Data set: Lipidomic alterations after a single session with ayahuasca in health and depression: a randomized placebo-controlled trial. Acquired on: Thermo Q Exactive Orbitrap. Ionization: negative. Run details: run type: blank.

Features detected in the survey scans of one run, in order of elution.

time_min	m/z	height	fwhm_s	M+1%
7.09	141.025	1.1e5	33	-
7.09	141.063	1.0e5	3	-
7.09	415.234	8.4e4	12	-
7.09	149.061	7.3e4	6	-
7.10	403.307	3.0e5	7	24
7.10	394.982	9.5e4	27	-
7.10	369.301	7.9e4	49	-
7.10	490.874	7.5e4	13	-
7.10	445.244	6.8e4	13	-
7.12	412.951	8.3e4	16	-
7.12	192.139	7.7e4	15	-
7.12	251.148	7.2e4	8	-
7.13	371.171	7.7e4	11	-
7.13	433.956	7.4e4	21	-
7.14	572.805	7.9e4	15	-
7.15	285.207	8.3e4	15	-
7.18	391.908	4.5e5	113	-
7.18	279.918	2.4e5	7	-
7.18	229.108	7.1e4	9	-
7.19	241.145	8.8e4	18	-
7.19	375.294	8.0e4	15	-
7.19	372.866	7.6e4	14	-
7.19	197.020	6.9e4	15	-
7.20	171.066	7.6e4	22	-
7.22	140.913	1.0e5	85	-
7.22	568.227	7.2e4	7	-
7.23	217.089	1.1e5	18	-
7.23	213.113	8.4e4	14	-
7.23	356.977	7.4e4	6	-
7.23	336.952	7.2e4	11	-
7.24	470.261	8.7e4	21	-
7.24	479.323	7.4e4	15	-
7.25	140.974	1.0e5	4	-
7.25	234.976	7.2e4	14	-
7.25	172.106	7.0e4	4	-
7.25	229.045	6.8e4	21	-
7.27	290.906	9.4e4	16	-
7.27	155.108	8.3e4	35	-
7.27	303.145	8.1e4	29	-
7.28	233.979	8.5e4	35	-
7.28	457.999	8.0e4	7	-
7.28	301.166	7.3e4	22	-
7.30	433.955	7.3e4	4	-
7.31	237.951	7.8e4	24	-
7.31	407.265	7.5e4	16	-
7.33	215.165	7.4e4	5	-
7.33	423.385	7.2e4	10	-
7.34	325.311	9.5e4	13	-
7.34	762.585	8.6e4	5	-
7.34	424.857	6.9e4	19	-
7.35	140.986	1.2e5	6	-
7.35	141.063	9.7e4	12	-
7.35	311.296	7.6e4	15	-
7.35	117.056	7.6e4	28	-
7.35	569.222	7.0e4	6	-
7.36	121.944	3.8e5	116	-
7.36	142.910	8.7e4	38	-
7.37	140.972	1.3e5	58	-
7.37	543.230	7.3e4	21	-
7.37	255.124	6.9e4	7	-
7.39	178.096	1.1e5	29	-
7.39	194.928	9.2e4	15	-
7.40	125.900	1.2e5	36	-
7.40	129.019	1.1e5	6	-
7.40	136.863	1.1e5	38	-
7.41	252.979	2.0e5	39	-
7.41	843.594	1.0e5	54	-
7.41	112.002	8.0e4	46	-
7.42	673.432	1.6e5	7	-
7.42	216.989	1.2e5	27	-
7.42	157.994	8.0e4	7	-
7.42	435.861	7.3e4	30	-
7.44	496.314	2.7e5	10	-
7.44	265.148	2.4e5	8	-
7.44	465.273	1.8e5	46	-
7.44	639.264	1.3e5	8	-
7.44	227.129	1.2e5	29	-
7.44	514.305	1.2e5	10	-
7.44	231.087	1.0e5	16	-
7.44	251.148	7.1e4	15	-
7.45	510.329	2.7e5	11	-
7.45	318.996	1.7e5	4	-
7.45	483.310	1.4e5	7	-
7.45	219.999	1.4e5	8	-
7.45	341.197	1.1e5	8	-
7.45	389.077	1.0e5	5	-
7.45	412.950	9.4e4	6	-
7.45	343.177	8.1e4	14	-
7.46	641.573	2.5e5	7	-
7.46	381.033	2.2e5	9	-
7.46	430.992	1.9e5	8	-
7.46	620.298	1.7e5	10	-
7.46	259.119	1.3e5	12	-
7.46	126.987	1.1e5	7	-
7.46	173.046	1.1e5	16	-
7.46	431.229	1.0e5	18	-
7.46	437.024	1.0e5	13	-
7.46	186.114	1.0e5	11	-
7.46	227.093	1.0e5	8	-
7.46	425.054	9.8e4	10	-
7.46	449.098	9.5e4	4	-
7.46	331.176	8.7e4	5	-
7.46	104.583	8.4e4	4	-
7.47	417.091	3.6e5	6	-
7.47	593.278	3.6e5	8	50
7.47	141.011	3.1e5	33	-
7.47	400.307	3.1e5	7	-
7.47	104.332	2.8e5	7	-
7.47	207.012	1.9e5	14	-
7.47	203.030	1.5e5	13	-
7.47	412.981	1.3e5	7	-
7.47	591.318	1.3e5	7	-
7.47	139.007	1.2e5	11	-
7.47	327.254	1.2e5	10	-
7.47	104.207	1.1e5	5	-
7.47	271.119	1.1e5	21	-
7.47	259.155	1.1e5	19	-
7.47	283.192	9.7e4	20	-
7.47	686.569	9.4e4	7	-
7.47	274.962	8.8e4	25	-
7.47	160.355	7.2e4	6	-
7.49	445.256	3.6e5	10	-
7.49	417.545	3.6e5	7	-
7.49	273.135	1.7e5	10	-
7.49	216.005	1.5e5	25	-
7.49	339.291	1.5e5	10	-
7.49	515.299	1.4e5	9	-
7.49	202.997	1.4e5	7	-
7.49	118.041	1.3e5	25	-
7.49	294.180	1.3e5	7	-
7.49	479.323	1.3e5	11	-
7.49	287.045	1.2e5	9	-
7.49	113.061	1.1e5	38	-
7.49	617.324	1.1e5	10	-
7.49	163.040	1.1e5	31	-
7.49	216.916	9.7e4	5	-
7.49	149.061	9.5e4	18	-
7.49	184.098	8.0e4	20	-
7.49	359.208	8.0e4	10	-
7.49	423.384	7.9e4	5	-
7.49	223.028	7.7e4	7	-
7.49	407.283	7.6e4	24	-
7.50	615.324	4.5e5	10	-
7.50	354.014	2.4e5	10	-
7.50	216.919	1.3e5	35	-
7.50	137.025	1.3e5	10	-
7.50	269.013	1.2e5	4	-
7.50	229.144	9.4e4	21	-
7.50	171.066	9.1e4	7	-
7.50	561.289	8.9e4	7	-
7.51	280.974	4.1e5	13	-
7.51	531.284	2.6e5	9	-
7.51	689.558	2.4e5	7	-
7.51	661.527	2.2e5	5	-
7.51	690.560	2.1e5	6	-
7.51	241.145	1.4e5	17	-
7.51	542.300	1.2e5	12	-
7.51	515.283	9.4e4	10	-
7.51	213.016	8.8e4	9	-
7.51	313.239	8.6e4	13	-
7.51	377.005	8.3e4	16	-
7.51	257.176	8.1e4	8	-
7.51	445.243	8.1e4	13	-
7.51	234.929	7.8e4	25	-
7.51	234.976	7.3e4	28	-
7.51	100.934	7.0e4	11	-
7.52	513.303	3.9e5	10	-
7.52	141.061	1.4e5	34	-
7.52	375.293	1.1e5	6	-
7.52	161.046	9.2e4	29	-
7.52	347.171	7.5e4	7	-
7.54	431.030	1.4e5	9	-
7.54	216.989	1.1e5	9	-
7.54	213.077	8.2e4	7	-
7.55	434.933	1.2e5	8	-
7.55	140.986	9.3e4	10	-
7.55	476.985	7.6e4	9	-
7.55	301.011	7.5e4	3	-
7.55	225.150	6.9e4	10	-
7.56	217.089	1.2e5	14	-
7.56	127.076	7.1e4	12	-
7.57	141.062	1.3e5	13	-
7.57	512.839	9.1e4	13	-
7.57	396.983	7.7e4	18	-
7.58	412.950	8.5e4	7	-
7.58	276.931	8.4e4	8	-
7.60	148.970	2.1e5	27	-
7.60	423.384	7.6e4	7	-
7.60	227.093	7.2e4	13	-
7.61	130.992	1.4e5	30	-
7.61	347.878	9.1e4	21	-
7.61	301.078	7.6e4	5	-
7.61	406.937	7.2e4	4	-
7.61	255.124	7.1e4	6	-
7.62	188.898	1.4e5	27	-
7.62	224.993	1.0e5	14	-
7.62	315.181	8.1e4	7	-
7.66	373.898	1.4e5	29	-
7.66	217.017	9.4e4	25	-
7.67	217.088	1.0e5	10	-
